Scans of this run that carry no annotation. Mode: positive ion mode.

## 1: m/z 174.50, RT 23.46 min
• 57.0705   126
• 73.0652   134
• 93.0711   120
• 95.0842   101
• 102.0903   200
• 107.0818   130
• 109.0642   108
• 110.0679   65
• 119.0848   135
• 121.1073   91
• 135.1054   253
• 141.0847   172
• 149.0261   345
• 150.0857   76
• 156.0818   156
• 157.0851   288
• 158.0991   209
• 158.1544   999
• 159.0610   104
• 161.1302   158
• 170.0974   189
• 172.1091   244

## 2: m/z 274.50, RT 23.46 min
• 67.0526   35
• 69.0716   142
• 81.0719   447
• 83.0815   78
• 95.0836   147
• 119.0854   140
• 121.0296   94
• 137.1257   50
• 138.1330   50
• 147.1144   52
• 149.0243   999
• 149.0977   157
• 149.1253   52
• 150.0306   316
• 183.1142   174
• 205.0842   463
• 205.1611   122
• 233.1940   65
• 252.2017   616
• 261.2253   139

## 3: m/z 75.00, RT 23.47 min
• 51.0224   34
• 53.0366   86
• 55.0528   53
• 56.0527   18
• 58.0282   72
• 58.0623   18
• 59.0494   65
• 60.0421   999
• 61.0459   203
• 69.0363   60
• 69.0428   39
• 70.0640   99
• 72.0438   140
• 72.0779   302

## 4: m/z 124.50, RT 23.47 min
• 60.0443   474
• 65.0401   259
• 72.0800   521
• 77.0369   639
• 79.0536   261
• 80.0540   367
• 92.0527   448
• 93.0567   453
• 100.0778   351
• 102.0919   178
• 106.0620   270
• 107.0735   362
• 108.0805   791
• 109.0113   640
• 109.0763   368
• 110.0827   185
• 114.0913   375
• 117.0606   318
• 118.0670   572
• 120.0853   193
• 121.0870   193
• 122.0969   999

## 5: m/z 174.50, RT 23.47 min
• 102.0895   187
• 104.0584   107
• 120.0745   144
• 121.1011   261
• 132.0721   91
• 135.1133   123
• 149.0119   178
• 152.1405   312
• 155.1168   98
• 156.0839   230
• 158.0922   183
• 158.1531   999
• 159.0959   100
• 159.1572   83
• 161.1281   267
• 162.0863   67
• 162.1331   134
• 163.0370   67
• 165.0556   68
• 169.0804   103
• 170.0927   86
• 172.0994   121

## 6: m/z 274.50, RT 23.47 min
• 67.0534   241
• 71.0825   67
• 81.0686   290
• 95.0832   104
• 99.0760   79
• 109.1036   112
• 121.0995   29
• 123.1189   29
• 135.1154   172
• 147.1178   32
• 149.0208   999
• 173.1296   35
• 195.1343   111
• 205.0857   153
• 209.1428   307
• 233.2047   162
• 253.2067   169
• 265.1649   86

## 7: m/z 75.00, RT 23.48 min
• 51.0224   118
• 53.0351   76
• 54.0328   182
• 59.0614   48
• 60.0447   999
• 60.0800   66
• 61.0483   32
• 69.0435   104
• 70.0646   105
• 72.0448   105
• 72.0848   212

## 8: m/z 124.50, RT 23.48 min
• 53.0295   137
• 59.0509   164
• 60.0467   220
• 67.0538   193
• 72.0843   322
• 73.0649   244
• 77.0406   312
• 84.0848   130
• 91.0535   180
• 92.0539   135
• 93.0544   363
• 100.0745   379
• 106.0628   343
• 108.0453   248
• 108.0795   999
• 109.0100   398
• 109.0755   222
• 109.0973   246
• 110.0740   148
• 119.0663   154
• 120.0808   206
• 122.0954   968

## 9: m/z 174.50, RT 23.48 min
• 55.0518   61
• 57.0693   125
• 67.0532   67
• 73.0639   140
• 82.0653   74
• 102.0891   83
• 106.0633   63
• 118.0560   89
• 121.0873   67
• 133.0975   71
• 135.1141   180
• 139.0692   120
• 149.0208   112
• 151.1211   176
• 152.0647   76
• 156.1370   102
• 158.0928   168
• 158.1524   999
• 159.1526   104
• 164.1427   131
• 170.0940   133
• 172.1075   337

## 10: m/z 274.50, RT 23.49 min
• 57.0724   67
• 67.0554   243
• 79.0530   40
• 81.0698   133
• 109.1018   77
• 121.1035   81
• 123.1154   131
• 135.1174   68
• 149.0245   999
• 149.0927   72
• 159.1157   149
• 173.1354   194
• 215.1782   130
• 251.1954   233
• 261.1972   95
• 263.2406   382
• 271.1627   73

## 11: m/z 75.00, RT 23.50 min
• 51.0225   100
• 52.0255   61
• 53.0392   81
• 56.0479   63
• 58.0275   54
• 59.0490   88
• 59.0631   64
• 60.0434   999
• 60.0836   67
• 61.0373   66
• 69.0412   116
• 70.0655   82
• 72.0760   71

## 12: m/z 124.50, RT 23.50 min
• 60.0427   693
• 67.0504   382
• 72.0823   999
• 73.0614   759
• 77.0354   494
• 78.0350   330
• 79.0521   753
• 80.0561   668
• 91.0457   356
• 93.0569   768
• 103.0544   381
• 107.0622   973
• 108.0823   637
• 109.0078   587
• 109.0804   682
• 110.0740   783
• 111.0749   295
• 114.0893   598
• 117.1356   303
• 120.0811   719
• 121.0875   621
• 122.0904   621

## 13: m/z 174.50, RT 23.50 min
• 55.0530   56
• 77.0399   67
• 93.0714   160
• 102.0894   122
• 117.0603   57
• 123.1143   67
• 132.0813   69
• 133.0960   69
• 135.0255   70
• 135.1108   220
• 136.1107   70
• 149.0233   204
• 152.1423   56
• 157.0755   57
• 158.1532   999
• 159.0891   57
• 159.1606   97
• 162.1297   77
• 163.1338   135
• 166.0898   58
• 170.0960   109
• 172.1095   60

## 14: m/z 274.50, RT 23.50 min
• 67.0551   178
• 81.0730   149
• 107.0838   34
• 109.0983   104
• 133.0993   153
• 135.1092   39
• 145.1037   40
• 149.0241   999
• 149.0945   121
• 181.1210   45
• 251.2106   368

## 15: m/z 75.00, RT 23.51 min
• 59.0545   420
• 60.0439   999
• 61.0383   381
• 65.0419   49
• 69.0430   535
• 70.0622   51
• 72.0442   312

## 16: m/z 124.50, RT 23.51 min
• 60.0421   150
• 65.0405   260
• 67.0422   141
• 69.0751   212
• 72.0786   310
• 73.0648   350
• 77.0390   189
• 78.0349   285
• 80.0473   172
• 83.0790   155
• 91.0544   286
• 92.0512   165
• 93.0551   248
• 95.0367   249
• 100.0766   215
• 106.0630   288
• 108.0784   470
• 109.0049   449
• 114.0880   364
• 117.0575   349
• 121.0809   234
• 122.0965   999

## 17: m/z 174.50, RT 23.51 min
• 57.0703   76
• 59.0511   88
• 77.0368   38
• 102.0930   145
• 117.0575   124
• 120.0374   125
• 121.0825   63
• 123.1132   48
• 124.1169   48
• 130.0602   130
• 146.1038   69
• 149.0305   140
• 152.1394   141
• 158.0974   108
• 158.1547   999
• 159.0923   180
• 159.1530   109
• 161.1312   181
• 169.0804   112
• 169.1098   112
• 170.0975   75
• 171.1027   112

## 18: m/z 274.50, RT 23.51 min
• 67.0537   262
• 81.0696   87
• 95.0849   156
• 109.0996   67
• 123.1173   71
• 135.1157   112
• 137.1373   149
• 149.0220   999
• 149.1339   78
• 150.0165   39
• 177.1290   42
• 181.1150   86
• 201.0474   90
• 205.0863   46
• 205.1955   137
• 251.1987   380
• 270.2877   52

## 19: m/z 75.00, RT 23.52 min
• 56.0506   91
• 58.0277   124
• 59.0581   716
• 60.0427   999
• 61.0399   161
• 62.0443   64
• 69.0395   51
• 70.0622   34
• 72.0383   104
• 72.0798   157

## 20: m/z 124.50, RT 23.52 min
• 60.0461   130
• 65.0401   160
• 66.0456   138
• 73.0656   289
• 77.0408   249
• 79.0555   302
• 80.0505   252
• 83.0494   153
• 92.0583   326
• 100.0739   170
• 103.0564   514
• 106.0649   320
• 107.0699   407
• 108.0812   854
• 109.0102   325
• 109.0786   442
• 111.0032   179
• 114.0940   240
• 119.0769   245
• 120.0812   372
• 121.0825   467
• 122.0948   999

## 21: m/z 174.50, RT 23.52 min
• 57.0695   64
• 66.0491   39
• 67.0497   117
• 91.0517   46
• 93.0584   138
• 95.0861   35
• 98.9805   71
• 102.0887   109
• 132.0812   55
• 133.0959   138
• 135.1087   167
• 142.0728   57
• 150.1238   29
• 152.1446   88
• 156.0786   90
• 156.0935   30
• 158.1045   181
• 158.1528   999
• 159.1622   182
• 163.0406   61
• 163.1208   91
• 169.1337   124

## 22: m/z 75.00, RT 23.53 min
• 51.0225   66
• 53.0382   251
• 58.0290   70
• 59.0577   282
• 60.0435   999
• 61.0373   503
• 65.0375   111
• 72.0442   155
• 72.0802   117

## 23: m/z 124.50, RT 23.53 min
• 59.0505   521
• 60.0436   466
• 65.0388   273
• 72.0817   511
• 73.0663   450
• 74.0580   388
• 77.0401   331
• 79.0528   267
• 80.0475   401
• 91.0547   540
• 100.0781   452
• 106.0648   695
• 107.0688   311
• 108.0816   782
• 109.0083   430
• 109.0732   312
• 115.1010   721
• 117.0568   323
• 118.0635   246
• 120.0807   493
• 121.0691   373
• 122.0950   999

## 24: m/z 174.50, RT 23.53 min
• 57.0670   75
• 70.0634   41
• 71.0504   41
• 73.0653   148
• 102.0904   100
• 109.0967   51
• 115.0548   158
• 131.0802   56
• 135.1037   186
• 145.1020   118
• 146.0664   59
• 149.0230   106
• 152.1457   214
• 153.1166   122
• 156.0823   92
• 158.0919   185
• 158.1568   999
• 159.0943   155
• 159.1574   250
• 162.1232   250
• 163.1219   94
• 170.0939   128

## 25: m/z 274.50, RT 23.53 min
• 55.0528   26
• 57.0702   27
• 67.0515   58
• 69.0635   29
• 82.0691   32
• 95.0831   206
• 121.1012   77
• 131.0883   121
• 141.0899   42
• 147.1197   85
• 149.0198   999
• 150.0253   86
• 173.1335   46
• 251.1953   56
• 256.2996   113

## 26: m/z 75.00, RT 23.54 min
• 51.0223   41
• 53.0347   28
• 58.0284   44
• 59.0458   29
• 60.0438   999
• 60.0790   30
• 61.0395   90
• 69.0470   32

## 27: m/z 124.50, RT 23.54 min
• 51.0249   91
• 60.0452   326
• 67.0434   262
• 72.0799   326
• 73.0655   714
• 77.0401   538
• 79.0211   114
• 79.0516   258
• 80.0501   172
• 86.0608   237
• 93.0394   185
• 93.0647   185
• 96.0792   95
• 100.0763   384
• 106.0654   599
• 107.0731   600
• 108.0805   737
• 114.0956   205
• 120.0803   424
• 121.0981   141
• 122.0682   353
• 122.0961   999

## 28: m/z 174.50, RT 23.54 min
• 59.0501   21
• 72.0382   23
• 73.0643   116
• 79.0525   24
• 89.0550   103
• 102.0943   223
• 105.0674   42
• 107.0716   43
• 120.0839   60
• 132.0813   63
• 135.1025   96
• 149.0186   33
• 152.1420   51
• 156.0816   51
• 158.0896   103
• 158.1510   999
• 163.0444   70
• 171.1472   36

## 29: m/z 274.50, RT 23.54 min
• 67.0523   130
• 81.0692   36
• 91.0527   57
• 121.0972   66
• 123.1199   132
• 147.1163   96
• 149.0240   999
• 149.0979   145
• 149.1375   97
• 150.0264   73
• 163.1117   229
• 251.2155   251

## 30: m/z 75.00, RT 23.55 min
• 52.0244   37
• 53.0357   169
• 58.0258   20
• 58.0592   39
• 59.0442   39
• 59.0614   231
• 60.0437   999
• 61.0444   282
• 65.0381   83
• 67.0411   21
• 69.0375   129
• 70.0629   129
• 72.0802   66

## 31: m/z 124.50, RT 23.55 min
• 59.0503   230
• 60.0441   498
• 64.9269   121
• 65.0396   183
• 67.0527   185
• 72.0793   256
• 73.0663   451
• 77.0401   464
• 79.0558   234
• 80.0483   336
• 91.0572   286
• 93.0571   144
• 106.0655   661
• 107.0669   542
• 108.0461   156
• 108.0823   942
• 109.0124   432
• 111.0799   631
• 120.0622   164
• 120.0777   82
• 121.0851   331
• 122.0946   999

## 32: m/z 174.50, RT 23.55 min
• 55.0534   53
• 81.0628   86
• 93.0680   115
• 95.0828   70
• 102.0914   121
• 117.0576   52
• 131.0866   109
• 135.0641   83
• 135.1157   166
• 149.0184   162
• 150.0278   117
• 150.1222   58
• 152.1395   265
• 156.0699   60
• 158.0912   60
• 158.1510   999
• 159.0978   60
• 159.1508   136
• 161.0991   121
• 163.0732   61
• 172.1037   63
• 172.1315   94

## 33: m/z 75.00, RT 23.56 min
• 53.0408   32
• 55.0570   99
• 59.0528   395
• 60.0437   999
• 60.0790   34
• 61.0362   174
• 69.0440   74
• 70.0658   74

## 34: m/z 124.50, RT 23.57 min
• 53.0386   168
• 59.0495   314
• 60.0427   383
• 65.0380   165
• 67.0435   286
• 72.0805   321
• 73.0625   743
• 77.0386   358
• 78.0315   206
• 91.0538   331
• 93.0576   337
• 94.0666   168
• 106.0618   450
• 108.0805   759
• 109.0083   543
• 109.0742   274
• 110.0616   275
• 120.0406   253
• 120.0788   414
• 121.0888   318
• 122.0573   128
• 122.0928   999

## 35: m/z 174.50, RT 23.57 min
• 55.0538   42
• 57.0713   43
• 59.0512   88
• 73.0691   98
• 89.0643   82
• 102.0985   87
• 119.0877   94
• 120.0839   63
• 121.0833   94
• 123.0830   128
• 135.0862   100
• 135.1115   234
• 136.0240   50
• 149.0266   352
• 150.0340   105
• 156.0840   178
• 158.0999   109
• 158.1536   999
• 161.0740   72
• 162.1458   36
• 170.0995   37
• 172.1111   187

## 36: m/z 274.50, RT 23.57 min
• 67.0550   52
• 81.0679   56
• 95.0843   61
• 107.0853   129
• 131.0915   36
• 147.1214   113
• 149.0242   999
• 150.0340   115
• 251.1982   223
• 252.2125   149
• 261.2232   202

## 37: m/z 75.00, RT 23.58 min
• 50.0121   30
• 51.0202   46
• 53.0408   92
• 56.0489   48
• 58.0279   32
• 59.0465   66
• 59.0592   130
• 60.0430   999
• 61.0463   133
• 69.0381   140
• 70.0646   35
• 72.0753   72

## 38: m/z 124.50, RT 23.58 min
• 59.0501   134
• 60.0441   338
• 65.0392   211
• 72.0808   494
• 73.0633   598
• 77.0410   205
• 78.0302   408
• 79.0486   257
• 80.0512   259
• 91.0544   220
• 92.0503   166
• 100.0791   438
• 103.0553   235
• 106.0659   479
• 107.0720   179
• 108.0802   999
• 109.0175   212
• 109.0804   181
• 110.0622   579
• 121.0825   572
• 122.0627   191
• 122.0944   771

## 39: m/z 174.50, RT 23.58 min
• 59.0468   99
• 67.0537   85
• 73.0644   144
• 102.0983   158
• 107.0848   135
• 116.0634   56
• 117.0676   182
• 118.0589   112
• 119.0815   226
• 130.0663   178
• 135.1189   90
• 149.0236   223
• 150.1272   95
• 152.1446   159
• 156.0778   129
• 158.0917   131
• 158.1538   999
• 163.0506   99
• 164.1450   166
• 170.0993   202
• 172.0628   136
• 172.1184   68

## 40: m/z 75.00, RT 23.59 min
• 53.0397   47
• 58.0290   99
• 59.0533   228
• 60.0448   999
• 61.0413   116
• 69.0359   108
• 69.0493   81
• 72.0454   28
• 72.0825   55

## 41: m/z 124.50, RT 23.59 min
• 51.0269   102
• 55.0573   80
• 60.0442   447
• 65.0399   380
• 70.0693   180
• 72.0466   122
• 72.0801   490
• 73.0634   803
• 77.0383   95
• 81.0667   387
• 86.0633   266
• 93.0560   694
• 95.0354   279
• 100.0756   252
• 106.0682   446
• 108.0827   525
• 109.0096   454
• 109.0745   224
• 110.0625   114
• 117.0743   77
• 121.0918   158
• 122.0974   999

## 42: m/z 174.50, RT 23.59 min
• 57.0701   28
• 95.0827   108
• 102.0915   448
• 106.0690   113
• 123.1189   41
• 133.0942   127
• 135.1060   170
• 139.1107   130
• 149.0224   203
• 152.0802   90
• 158.0982   279
• 158.1555   999
• 159.1557   116
• 162.0989   47
• 162.1259   93
• 163.0352   47
• 165.0924   214
• 172.1703   433

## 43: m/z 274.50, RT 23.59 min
• 57.0680   26
• 67.0506   112
• 123.1173   75
• 149.0229   999
• 150.0200   124
• 195.1363   95
• 270.2784   56

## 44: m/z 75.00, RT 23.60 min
• 51.0219   103
• 53.0401   175
• 58.0291   73
• 59.0587   487
• 60.0446   999
• 61.0410   151
• 65.0386   78
• 69.0480   302
• 73.0873   247

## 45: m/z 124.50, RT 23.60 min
• 53.0409   126
• 60.0436   225
• 67.0529   284
• 72.0815   793
• 73.0644   696
• 77.0377   460
• 78.0331   308
• 79.0558   154
• 80.0503   313
• 89.0551   273
• 91.0556   139
• 93.0545   226
• 100.0769   175
• 103.0539   326
• 106.0660   238
• 107.0665   181
• 108.0830   758
• 109.0108   365
• 114.0912   310
• 120.0840   479
• 121.0894   223
• 122.0967   999

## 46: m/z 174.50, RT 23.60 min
• 73.0619   51
• 91.0586   28
• 102.0886   150
• 132.0818   120
• 135.1093   172
• 149.0290   36
• 151.1050   109
• 152.1379   166
• 155.1153   148
• 157.0968   298
• 158.1002   37
• 158.1542   999
• 159.0873   75
• 159.1532   37
• 161.1261   38
• 163.0319   38
• 163.1221   38
• 169.0807   116
• 170.0941   77
• 172.0965   78

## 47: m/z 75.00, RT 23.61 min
• 56.0485   110
• 58.0650   57
• 59.0627   57
• 60.0452   999
• 61.0411   77
• 69.0494   41
• 72.0462   147
• 72.0775   189

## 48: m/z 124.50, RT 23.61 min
• 58.0654   240
• 59.0508   96
• 60.0440   228
• 61.0495   130
• 65.0383   118
• 66.0475   102
• 67.0469   137
• 72.0800   320
• 73.0649   233
• 77.0399   129
• 79.0536   260
• 91.0586   119
• 104.0586   85
• 106.0643   303
• 107.0722   129
• 108.0788   960
• 109.0094   176
• 110.0948   262
• 114.0942   180
• 117.0654   135
• 120.0793   207
• 122.0964   999

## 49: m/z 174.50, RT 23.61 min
• 57.0660   23
• 77.0377   54
• 79.0412   55
• 93.0553   59
• 93.0676   180
• 95.0816   60
• 102.0939   141
• 107.0868   96
• 135.1076   143
• 143.0730   184
• 144.0578   37
• 149.0187   190
• 150.1308   114
• 151.1050   114
• 152.1459   172
• 156.0796   58
• 158.0984   77
• 158.1522   999
• 159.1571   156
• 165.0722   119
• 170.0899   201
• 172.1033   245

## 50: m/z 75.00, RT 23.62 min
• 51.0189   44
• 53.0377   67
• 59.0551   370
• 60.0429   999
• 61.0400   199
• 65.0396   25
• 69.0451   38
• 70.0651   77
• 72.0423   78

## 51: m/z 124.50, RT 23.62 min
• 51.0179   59
• 58.0677   126
• 59.0490   127
• 60.0428   386
• 65.0354   303
• 72.0812   708
• 73.0641   640
• 77.0379   733
• 79.0374   74
• 80.0488   224
• 81.0671   113
• 92.0490   159
• 93.0530   399
• 106.0609   129
• 108.0790   999
• 109.0073   217
• 114.0868   530
• 117.1340   179
• 118.0620   180
• 120.0780   547
• 122.0932   832

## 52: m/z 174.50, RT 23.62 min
• 57.0702   17
• 73.0619   76
• 78.0374   39
• 93.0640   65
• 102.0925   159
• 121.0934   24
• 149.0192   68
• 151.1083   27
• 152.1458   110
• 158.0929   28
• 158.1548   999
• 159.1551   225
• 163.1255   28
• 167.1323   86

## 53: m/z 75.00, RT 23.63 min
• 53.0375   781
• 58.0258   165
• 59.0461   166
• 59.0576   995
• 60.0423   999
• 63.9960   173
• 72.0766   552

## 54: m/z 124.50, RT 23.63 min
• 55.0517   391
• 59.0487   368
• 60.0447   369
• 64.9257   257
• 65.0362   342
• 72.0786   950
• 73.0640   409
• 77.0359   838
• 79.0525   281
• 93.0502   308
• 93.0693   305
• 106.0672   493
• 107.0685   436
• 108.0786   659
• 109.0765   999
• 114.0901   170
• 115.0903   113
• 119.0800   230
• 120.0816   290
• 121.0919   464
• 122.0682   350
• 122.0939   585

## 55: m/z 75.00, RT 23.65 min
• 60.0426   999
• 61.0417   130
• 72.0430   47
• 72.0806   500

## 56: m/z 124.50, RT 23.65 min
• 51.0229   185
• 58.0344   99
• 60.0447   303
• 72.0819   999
• 73.0622   836
• 77.0411   801
• 78.0337   114
• 80.0475   116
• 89.0603   244
• 91.0612   740
• 100.0744   518
• 102.0956   131
• 107.0773   336
• 108.0769   403
• 109.0819   270
• 114.0925   138
• 115.0539   139
• 121.0918   285

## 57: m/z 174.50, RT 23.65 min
• 57.0712   92
• 59.0544   47
• 73.0667   104
• 107.0890   251
• 115.0570   391
• 120.0792   200
• 128.0660   206
• 149.0271   300
• 153.1339   301
• 156.0787   76
• 158.0966   231
• 158.1526   999
• 161.0954   154
• 162.1313   77
• 170.0975   317

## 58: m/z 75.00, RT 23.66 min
• 51.0239   89
• 53.0346   137
• 56.0474   94
• 59.0608   145
• 60.0425   999
• 61.0394   49

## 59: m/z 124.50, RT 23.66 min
• 51.0212   194
• 59.0512   69
• 60.0437   122
• 61.0461   105
• 65.0385   109
• 67.0491   147
• 72.0812   307
• 73.0636   213
• 77.0364   118
• 78.0424   198
• 79.0526   241
• 93.0593   260
• 95.0856   131
• 100.0774   135
• 106.0638   70
• 107.0688   187
• 108.0799   305
• 109.0731   94
• 110.0576   94
• 114.0917   144
• 120.0803   173
• 122.0983   999

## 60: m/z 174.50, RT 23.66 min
• 55.0565   25
• 57.0670   68
• 89.0630   85
• 93.0516   43
• 95.0828   22
• 102.0909   103
• 117.0606   219
• 117.0881   49
• 130.0613   247
• 134.1031   78
• 135.1096   119
• 143.0779   54
• 149.0167   55
• 150.1342   83
• 153.1392   84
• 156.0797   127
• 158.1535   999
• 159.1545   229
• 164.1516   29
• 171.0843   88
• 172.1036   59

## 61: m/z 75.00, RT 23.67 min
• 51.0234   98
• 53.0385   134
• 59.0549   848
• 60.0430   999
• 61.0409   162
• 65.0386   73
• 69.0412   189
• 72.0443   77

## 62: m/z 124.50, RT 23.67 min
• 55.0534   108
• 58.0678   74
• 60.0445   57
• 67.0459   240
• 72.0806   125
• 73.0654   333
• 77.0370   64
• 79.0526   129
• 80.0489   87
• 81.0693   131
• 86.0597   136
• 89.0605   92
• 93.0613   47
• 100.0740   145
• 103.9650   148
• 106.0664   580
• 107.0687   126
• 108.0835   406
• 109.0139   279
• 117.0700   105
• 120.0741   267
• 122.0995   999

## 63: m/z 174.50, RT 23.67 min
• 55.0533   49
• 57.0718   166
• 69.0718   73
• 80.0476   39
• 116.0561   47
• 119.0849   48
• 133.0261   151
• 143.0714   105
• 149.0199   511
• 158.0928   220
• 158.1546   999
• 159.1578   165
• 172.0928   115

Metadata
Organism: Homo sapiens
Acquired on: TripleTOF 5600+
Material: serum
Clinical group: NASH with hepatocellular carcinoma
Method: SWATH positive mode
Study: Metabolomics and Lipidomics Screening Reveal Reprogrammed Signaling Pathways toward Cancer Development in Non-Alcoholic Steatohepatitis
